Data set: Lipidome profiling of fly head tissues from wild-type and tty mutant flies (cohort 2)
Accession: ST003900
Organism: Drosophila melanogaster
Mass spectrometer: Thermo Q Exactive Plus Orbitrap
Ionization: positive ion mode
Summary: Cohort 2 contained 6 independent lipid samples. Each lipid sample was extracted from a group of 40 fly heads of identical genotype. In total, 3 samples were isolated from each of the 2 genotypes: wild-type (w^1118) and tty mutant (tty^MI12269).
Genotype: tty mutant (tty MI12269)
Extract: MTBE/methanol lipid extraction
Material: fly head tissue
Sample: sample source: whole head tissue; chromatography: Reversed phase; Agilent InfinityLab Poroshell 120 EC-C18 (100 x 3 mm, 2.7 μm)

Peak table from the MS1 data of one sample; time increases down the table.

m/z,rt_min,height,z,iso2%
395.367,16.46,1.6e5,-,-
970.878,16.46,1.5e5,-,-
984.894,16.48,1.1e5,1,-
896.717,16.49,1.9e5,-,-
891.740,16.50,1.2e5,-,-
895.713,16.52,3.0e5,-,-
865.797,16.52,2.0e5,-,-
971.881,16.52,1.5e5,1,-
622.563,16.52,1.2e5,-,-
961.743,16.52,1.1e5,-,-
867.740,16.53,7.4e5,1,-
842.728,16.53,5.8e5,1,-
905.755,16.53,3.7e5,1,-
450.333,16.53,2.0e5,-,-
644.545,16.53,1.7e5,-,-
639.589,16.53,1.4e5,-,-
807.762,16.53,1.2e5,-,-
857.698,16.53,1.1e5,-,-
643.541,16.56,3.6e5,-,-
655.541,16.56,2.7e5,1,-
621.560,16.56,2.1e5,-,-
806.758,16.56,1.8e5,-,-
662.586,16.56,1.6e5,1,-
638.586,16.56,2.5e5,-,-
650.586,16.57,4.9e5,1,12
633.560,16.57,1.2e5,1,-
368.339,16.58,6.0e5,-,-
826.777,16.58,2.2e5,-,-
383.367,16.59,1.6e5,-,-
669.557,16.61,2.4e5,1,-
954.600,16.62,1.7e5,1,-
664.602,16.63,8.1e5,1,16
871.714,16.63,4.2e5,1,25
937.743,16.63,3.3e5,1,23
832.775,16.63,2.2e5,1,-
678.607,16.63,1.5e5,-,-
506.420,16.64,4.0e5,-,-
648.578,16.64,1.3e5,-,-
577.518,16.66,3.5e5,1,-
906.810,16.66,1.3e5,1,-
377.320,16.67,8.2e5,1,-
677.605,16.67,6.6e5,-,-
936.885,16.67,4.0e5,1,-
647.575,16.67,2.7e5,-,-
858.750,16.67,2.1e5,-,-
659.575,16.67,1.4e5,-,-
681.557,16.68,2.9e5,-,-
963.758,16.68,2.9e5,1,-
951.654,16.68,1.8e5,-,-
839.788,16.68,1.8e5,1,-
899.736,16.68,1.3e5,-,-
897.729,16.69,6.2e5,-,-
402.227,16.69,3.0e5,-,-
858.789,16.70,1.2e5,1,-
652.602,16.71,2.5e5,-,-
972.894,16.72,2.0e5,1,-
636.579,16.72,1.1e5,-,-
966.733,16.73,1.0e5,-,-
898.733,16.75,4.0e5,-,-
635.575,16.75,2.0e5,-,-
867.809,16.75,1.5e5,-,-
365.320,16.75,1.0e5,-,-
682.560,16.75,1.8e5,-,-
397.382,16.77,5.0e5,1,-
870.759,16.77,3.7e5,1,-
657.557,16.77,3.3e5,1,-
893.755,16.77,1.8e5,1,-
914.816,16.77,1.4e5,1,-
653.606,16.79,1.2e5,-,-
907.771,16.80,4.0e5,1,-
796.728,16.80,1.3e5,-,-
869.756,16.81,6.1e5,-,-
420.318,16.81,1.5e5,-,-
809.778,16.82,1.2e5,-,-
895.771,16.85,2.8e5,1,-
808.774,16.85,2.2e5,-,-
851.710,16.86,1.1e5,-,-
835.793,16.88,2.9e5,-,-
839.745,16.88,1.6e5,1,23
916.832,16.88,1.3e5,-,-
834.790,16.91,4.8e5,-,-
687.547,16.93,2.2e5,1,-
753.576,16.93,1.0e5,1,-
694.649,16.94,3.0e5,1,-
861.809,16.94,2.8e5,1,-
860.806,16.96,4.6e5,-,-
685.579,16.96,2.4e5,-,-
853.805,16.96,2.0e5,-,-
865.761,16.96,1.8e5,-,-
977.678,16.99,7.4e5,1,15
706.649,16.99,4.3e5,1,11
884.775,16.99,3.5e5,1,11
949.898,16.99,2.3e5,-,-
699.547,16.99,2.0e5,-,-
866.764,16.99,1.1e5,-,-
309.257,17.00,1.4e5,-,-
693.637,17.00,1.1e5,-,-
880.823,17.01,5.6e5,1,-
765.576,17.01,2.6e5,1,-
886.821,17.01,2.0e5,1,-
982.633,17.01,1.3e5,1,-
690.617,17.01,1.0e5,-,-
910.790,17.02,1.6e5,1,-
974.910,17.03,1.1e5,1,-
692.633,17.04,2.2e5,-,-
909.787,17.05,2.9e5,-,-
930.848,17.07,2.6e5,-,-
931.851,17.09,1.7e5,-,-
659.573,17.09,1.0e5,1,-
893.835,17.11,2.3e5,-,-
892.832,17.13,3.7e5,-,-
383.366,17.14,3.5e5,-,-
767.592,17.14,1.2e5,-,-
384.370,17.17,1.1e5,-,-
708.665,17.18,2.9e5,1,-
701.563,17.18,2.6e5,1,11
432.885,17.19,1.4e5,-,-
836.806,17.20,2.1e5,1,18
673.589,17.23,1.4e5,1,-
409.382,17.23,1.2e5,-,-
668.634,17.24,1.8e5,-,-
397.382,17.26,8.8e5,1,-
862.821,17.26,4.5e5,1,21
867.777,17.26,1.8e5,1,-
447.346,17.27,1.5e5,-,-
434.311,17.30,2.8e5,1,-
683.642,17.30,1.6e5,-,-
658.651,17.30,1.0e5,-,-
372.361,17.32,1.6e5,-,-
893.792,17.32,1.2e5,1,28
800.698,17.32,1.2e5,-,-
880.832,17.32,2.2e5,1,23
1026.995,17.32,1.2e5,1,38
674.671,17.34,9.0e5,-,-
906.848,17.34,6.2e5,1,19
696.606,17.34,4.7e5,1,-
888.837,17.34,3.1e5,1,-
762.636,17.34,1.5e5,1,-
689.693,17.36,1.2e5,1,-
934.870,17.37,1.9e5,1,-
548.503,17.37,1.6e5,-,-
699.604,17.39,4.1e5,-,-
911.803,17.39,1.4e5,-,-
938.822,17.39,1.1e5,1,-
932.863,17.40,6.5e5,1,-
1005.709,17.41,2.7e5,1,-
700.608,17.41,2.1e5,-,-
958.879,17.43,2.6e5,-,-
937.819,17.43,1.6e5,-,-
959.883,17.48,1.6e5,1,-
710.681,17.55,1.3e5,-,-
682.650,17.58,8.5e5,1,14
665.623,17.58,1.5e5,-,-
385.373,17.58,1.1e5,-,-
703.579,17.58,1.4e5,1,-
864.837,17.61,1.2e5,1,-
698.672,17.67,2.6e5,-,-
890.853,17.67,1.4e5,-,-
724.696,17.69,2.5e5,1,14
717.594,17.70,2.4e5,1,13
961.898,17.77,2.3e5,-,-
934.879,17.77,1.8e5,1,27
965.850,17.78,1.4e5,-,-
960.895,17.80,3.3e5,-,-
689.621,17.80,1.5e5,-,-
986.911,17.84,1.5e5,1,28
353.266,17.89,1.3e5,-,-
381.297,17.90,1.4e5,1,-
393.297,17.96,1.7e5,-,-
703.636,17.97,1.6e5,1,15
441.297,18.07,1.1e5,-,-
1195.124,18.22,4.8e5,1,38
406.279,18.53,2.8e5,-,-
391.013,18.85,1.4e5,-,-
390.016,18.87,1.3e5,-,-
317.093,18.94,1.4e5,-,-
347.122,19.00,4.7e5,-,-
327.020,19.02,1.2e5,-,-
346.125,19.04,4.8e5,-,-
307.012,19.18,4.0e5,-,-
369.067,19.32,1.5e5,-,-
309.010,19.33,1.2e5,-,-
325.023,19.37,4.1e5,-,-
303.077,19.39,1.1e5,-,-
368.070,19.40,1.4e5,-,-
367.070,19.48,5.4e5,-,-
449.024,19.49,1.4e5,-,-
389.015,19.59,4.7e5,-,-
322.990,20.41,1.6e5,-,-
568.983,21.16,1.7e5,-,-
508.925,21.49,1.2e5,-,-
361.102,21.90,1.3e5,-,-
331.209,22.07,1.1e5,1,-
365.136,22.12,3.8e5,-,-
399.178,22.12,3.4e5,1,-
378.989,22.13,1.1e5,-,-
476.306,22.14,1.0e5,1,-
365.105,22.18,1.3e5,1,-
663.290,22.20,2.0e5,-,-
685.272,22.20,1.2e5,1,-
337.104,22.21,3.9e5,1,-
730.574,22.21,1.2e5,-,-
433.004,22.22,6.0e5,1,-
515.007,22.23,2.8e5,1,-
575.016,22.23,1.6e5,-,-
446.976,22.24,1.2e5,1,74
637.274,22.24,1.2e5,-,-
553.021,22.25,1.2e5,1,-
493.013,22.26,4.2e5,1,14
590.993,22.26,3.5e5,1,-
364.973,22.26,2.5e5,1,60
672.996,22.28,1.3e5,1,-
345.987,22.29,4.8e5,1,-
471.018,22.29,2.6e5,-,-
442.961,22.29,2.3e5,1,-
748.982,22.29,1.7e5,1,-
391.012,22.29,1.6e5,-,-
440.959,22.29,1.5e5,-,-
524.964,22.29,1.2e5,-,-
568.999,22.30,5.5e5,1,-
666.979,22.30,3.8e5,1,-
651.001,22.30,2.4e5,1,16
784.511,22.33,1.2e5,-,-
360.958,22.35,5.8e5,1,-
629.007,22.36,1.5e5,1,46
600.950,22.36,1.5e5,-,-
348.977,22.36,1.2e5,-,-
389.015,22.37,4.8e5,1,7
726.987,22.37,2.4e5,1,20
488.993,22.37,1.8e5,-,-
453.982,22.37,1.7e5,2,-
788.543,22.37,2.5e5,1,-
644.984,22.39,6.2e5,1,16
547.004,22.39,3.0e5,1,-
425.302,22.40,1.5e5,1,-
818.950,22.42,2.5e5,-,-
802.973,22.42,2.4e5,1,23
786.527,22.42,1.5e5,-,-
563.984,22.43,3.2e5,1,-
532.977,22.43,1.5e5,2,-
466.998,22.43,1.5e5,-,-
309.009,22.43,1.1e5,-,-
786.995,22.43,1.0e5,1,-
564.978,22.43,2.0e5,-,-
307.012,22.44,3.7e5,-,-
541.036,22.44,1.1e5,-,-
325.022,22.45,2.8e5,-,-
484.971,22.45,1.1e5,-,-
622.990,22.46,2.4e5,1,32
326.982,22.46,1.0e5,-,-
383.047,22.47,6.6e5,1,-
346.124,22.47,2.4e5,1,-
342.997,22.47,1.6e5,-,-
704.993,22.47,1.6e5,1,33
317.093,22.47,1.2e5,-,-
611.971,22.47,1.0e5,2,-
324.987,22.48,6.2e5,-,-
720.970,22.48,5.3e5,1,-
465.001,22.48,5.2e5,1,-
443.055,22.48,2.5e5,-,-
308.012,22.48,1.2e5,-,-
362.104,22.49,2.1e5,-,-
324.993,22.49,1.1e5,-,-
303.005,22.49,1.0e5,-,-
302.048,22.50,2.6e5,-,-
570.970,22.50,2.3e5,-,-
303.077,22.50,1.2e5,-,-
780.978,22.50,1.1e5,-,-
609.464,22.50,1.1e5,-,-
385.044,22.50,1.0e5,-,-
540.987,22.50,3.2e5,-,-
557.013,22.50,1.3e5,-,-
600.974,22.50,1.0e5,-,-
722.967,22.50,1.0e5,-,-
567.962,22.51,2.7e5,-,-
333.070,22.51,1.9e5,-,-
401.008,22.51,1.4e5,1,-
878.959,22.51,1.3e5,-,-
797.959,22.51,1.2e5,-,-
399.024,22.52,6.7e5,-,-
378.082,22.52,2.2e5,-,-
409.973,22.52,1.6e5,-,-
305.037,22.52,1.3e5,-,-
715.956,22.52,1.3e5,-,-
418.983,22.52,1.2e5,-,-
487.931,22.52,1.1e5,-,-
580.954,22.52,1.0e5,-,-
361.065,22.53,5.0e5,-,-
491.976,22.53,3.2e5,-,-
347.121,22.53,2.9e5,-,-
303.048,22.53,1.4e5,-,-
649.965,22.53,1.3e5,-,-
542.984,22.53,1.1e5,-,-
616.952,22.54,2.5e5,-,-
608.963,22.54,2.3e5,1,-
541.989,22.54,1.1e5,-,-
382.998,22.55,2.9e5,1,32
796.956,22.55,2.8e5,-,-
489.469,22.55,1.8e5,-,-
558.961,22.55,1.7e5,-,-
451.475,22.55,1.5e5,-,-
530.470,22.55,1.5e5,-,-
479.003,22.55,1.4e5,-,-
658.938,22.55,1.4e5,-,-
698.976,22.55,1.4e5,-,-
320.058,22.55,1.2e5,-,-
560.957,22.55,1.0e5,-,-
416.986,22.56,6.4e5,1,-
521.980,22.56,1.3e5,-,-
342.000,22.56,1.2e5,-,-
516.945,22.56,1.1e5,-,-
525.925,22.56,1.1e5,-,-
363.062,22.56,1.1e5,-,-
888.920,22.56,1.0e5,-,-
318.025,22.57,8.3e5,-,-
736.948,22.57,7.9e5,-,-
488.967,22.57,3.9e5,-,-
363.099,22.57,3.3e5,-,-
492.477,22.57,1.4e5,2,-
559.973,22.57,1.2e5,-,-
687.957,22.57,1.1e5,2,-
303.041,22.58,8.0e5,-,-
458.963,22.58,7.3e5,-,-
302.045,22.58,4.7e5,-,-
323.990,22.58,4.0e5,-,-
639.970,22.58,2.6e5,-,-
458.996,22.58,2.6e5,-,-
340.963,22.58,2.2e5,-,-
362.103,22.58,2.1e5,1,-
459.465,22.58,1.9e5,-,-
500.466,22.58,1.7e5,-,-
646.956,22.58,1.3e5,1,-
416.957,22.58,1.1e5,-,-
872.942,22.58,1.1e5,-,-
536.922,22.58,1.1e5,-,-
714.953,22.59,4.2e5,-,-
433.967,22.59,1.4e5,1,-
695.946,22.59,1.3e5,2,-
514.967,22.59,1.2e5,-,-
579.461,22.59,1.1e5,-,-
446.980,22.59,1.1e5,-,-
377.042,22.60,7.7e5,1,-
319.018,22.60,4.1e5,-,-
557.967,22.60,3.1e5,-,-
362.104,22.60,1.7e5,1,-
538.459,22.60,1.6e5,2,-
534.949,22.60,1.5e5,-,-
427.468,22.60,1.0e5,-,-
321.014,22.61,4.1e5,-,-
529.969,22.61,3.7e5,-,-
500.949,22.61,2.8e5,-,-
573.945,22.61,2.8e5,-,-
657.953,22.61,1.7e5,2,-
576.935,22.61,1.7e5,-,-
556.977,22.61,1.2e5,-,-
526.960,22.61,1.1e5,-,-
571.471,22.61,1.0e5,-,-
592.931,22.62,1.7e5,-,-
737.951,22.62,1.7e5,1,-
454.919,22.62,1.2e5,-,-
440.964,22.62,1.2e5,-,-
415.956,22.62,5.8e5,-,-
417.961,22.62,4.4e5,2,-
575.950,22.62,3.4e5,-,-
605.954,22.62,1.2e5,2,-
320.978,22.62,1.1e5,-,-
334.996,22.63,6.4e5,-,-
342.960,22.63,5.9e5,-,-
730.931,22.63,5.6e5,1,-
301.008,22.63,5.4e5,-,-
497.458,22.63,1.6e5,-,-
323.993,22.63,1.5e5,-,-
537.957,22.64,4.3e5,-,-
434.942,22.64,4.1e5,1,-
455.954,22.64,1.6e5,2,-
374.992,22.64,1.3e5,-,-
349.048,22.64,1.3e5,-,-
533.913,22.64,1.1e5,-,-
436.956,22.64,1.0e5,-,-
450.974,22.65,3.9e5,-,-
426.967,22.65,3.6e5,-,-
812.934,22.65,2.4e5,-,-
495.920,22.65,1.5e5,-,-
640.963,22.65,1.4e5,-,-
319.025,22.65,1.3e5,-,-
416.949,22.65,1.2e5,-,-
576.452,22.65,1.1e5,-,-
474.974,22.66,5.9e5,-,-
450.920,22.66,4.7e5,1,-
418.946,22.66,3.0e5,-,-
690.912,22.66,1.1e5,-,-
532.922,22.67,3.0e5,-,-
340.971,22.67,2.3e5,-,-
608.909,22.67,2.1e5,-,-
568.463,22.67,1.2e5,2,-
456.941,22.67,1.1e5,-,-
336.035,22.68,1.9e5,-,-
498.952,22.68,1.5e5,-,-
422.966,22.68,1.5e5,-,-
617.453,22.68,1.0e5,-,-
894.936,22.69,1.3e5,-,-
374.938,22.70,1.3e5,-,-
315.006,22.71,2.2e5,-,-
613.943,22.72,1.2e5,-,-
357.981,22.74,1.3e5,-,-
538.945,22.79,1.5e5,-,-
619.960,22.84,1.5e5,-,-
362.103,22.90,1.1e5,-,-
456.936,22.91,1.3e5,-,-
323.993,22.91,1.1e5,-,-
380.950,22.95,1.5e5,-,-
462.959,22.95,1.2e5,-,-
304.970,22.99,1.0e5,-,-
